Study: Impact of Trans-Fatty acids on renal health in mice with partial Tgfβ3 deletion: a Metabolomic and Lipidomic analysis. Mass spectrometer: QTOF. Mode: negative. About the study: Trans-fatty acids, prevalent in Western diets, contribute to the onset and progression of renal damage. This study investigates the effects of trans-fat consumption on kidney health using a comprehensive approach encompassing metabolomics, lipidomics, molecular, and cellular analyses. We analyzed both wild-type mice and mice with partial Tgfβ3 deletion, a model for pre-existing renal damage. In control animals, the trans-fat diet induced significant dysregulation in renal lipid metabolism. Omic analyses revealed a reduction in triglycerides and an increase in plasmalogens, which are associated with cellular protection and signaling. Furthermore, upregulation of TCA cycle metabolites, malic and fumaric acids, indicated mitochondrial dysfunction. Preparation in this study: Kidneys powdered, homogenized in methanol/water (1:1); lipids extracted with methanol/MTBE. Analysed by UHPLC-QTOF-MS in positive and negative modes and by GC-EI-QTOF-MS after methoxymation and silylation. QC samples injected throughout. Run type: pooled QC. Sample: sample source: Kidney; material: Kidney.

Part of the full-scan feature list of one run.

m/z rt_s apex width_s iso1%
336.860 37 1.5e4 4 -
173.871 37 1.1e4 5 -
304.910 37 8.3e3 4 -
129.881 37 7.8e3 4 -
174.878 37 6.1e3 4 -
320.887 37 5.0e3 4 -
92.920 37 4.0e3 5 -
383.983 38 8.6e4 5 24
102.949 38 5.7e4 5 4
146.938 38 5.4e4 5 5
190.929 38 3.5e4 6 6
307.856 38 1.7e4 5 10
338.984 38 1.7e4 5 30
58.959 38 1.7e4 5 -
158.979 38 1.6e4 5 -
101.941 38 1.5e4 5 -
217.861 38 1.5e4 5 -
294.994 38 1.3e4 5 -
532.021 38 1.3e4 6 40
352.855 38 1.2e4 4 13
114.989 38 1.2e4 5 17
101.950 38 1.1e4 4 -
220.976 38 8.5e3 5 -
218.869 38 6.4e3 4 -
606.040 38 6.4e3 5 44
147.965 38 5.8e3 4 -
293.987 38 5.4e3 6 -
100.953 38 5.1e3 5 -
189.931 38 4.9e3 5 -
262.859 38 4.8e3 4 -
263.866 38 4.7e3 4 -
370.004 38 4.4e3 5 -
132.960 38 4.2e3 4 -
458.002 39 2.5e4 6 34
102.933 39 7.5e3 5 -
258.916 39 4.5e3 4 -
221.948 39 4.0e3 5 -
180.973 40 2.7e4 5 -
235.926 40 9.4e3 3 -
112.986 41 1.6e5 4 2
264.934 41 2.1e4 4 -
131.083 41 4.1e3 5 -
145.098 41 4.1e3 4 -
168.028 42 7.2e4 4 -
181.072 42 3.4e4 3 -
396.127 42 2.7e4 4 -
107.036 42 1.6e4 3 -
154.062 42 1.1e4 4 -
88.040 42 8.4e3 6 -
145.062 42 8.4e3 3 -
180.067 42 6.8e3 3 -
100.041 42 6.0e3 3 -
154.012 42 4.7e3 3 -
146.046 43 6.5e4 5 6
243.063 43 4.4e4 5 11
102.056 43 4.2e4 5 6
302.066 43 2.0e4 4 -
142.998 43 1.6e4 3 -
293.043 43 1.3e4 4 -
390.953 43 1.1e4 3 -
179.056 43 9.4e3 5 -
110.025 43 8.8e3 4 -
392.951 43 6.9e3 3 -
304.064 43 6.5e3 4 -
95.935 43 5.0e3 5 -
99.009 43 4.9e3 6 -
175.025 43 4.9e3 5 -
92.026 43 4.9e3 13 -
309.016 43 4.6e3 4 -
59.015 43 4.3e3 5 -
124.008 44 1.1e6 5 3
267.074 44 1.9e5 5 11
271.004 44 7.1e4 4 8
135.031 44 5.7e4 5 5
193.036 44 4.7e4 6 7
151.026 44 3.7e4 6 -
181.966 44 2.9e4 5 -
286.978 44 2.4e4 5 -
132.030 44 1.8e4 7 -
139.984 44 1.3e4 4 -
108.020 44 1.3e4 5 -
92.928 44 1.2e4 5 -
340.033 44 1.2e4 4 -
113.025 44 1.1e4 6 -
183.963 44 1.1e4 4 -
282.085 44 1.1e4 5 -
111.020 44 1.1e4 6 -
94.925 44 8.9e3 5 -
325.033 44 7.5e3 4 -
414.071 44 7.3e3 4 -
140.012 44 7.0e3 7 -
377.086 44 6.6e3 5 -
418.001 44 5.5e3 4 -
356.099 44 5.4e3 10 24
250.994 44 5.3e3 5 -
178.018 44 5.1e3 5 -
249.023 44 5.1e3 4 -
106.981 44 5.0e3 5 -
288.976 44 4.4e3 5 -
430.045 44 4.2e3 8 -
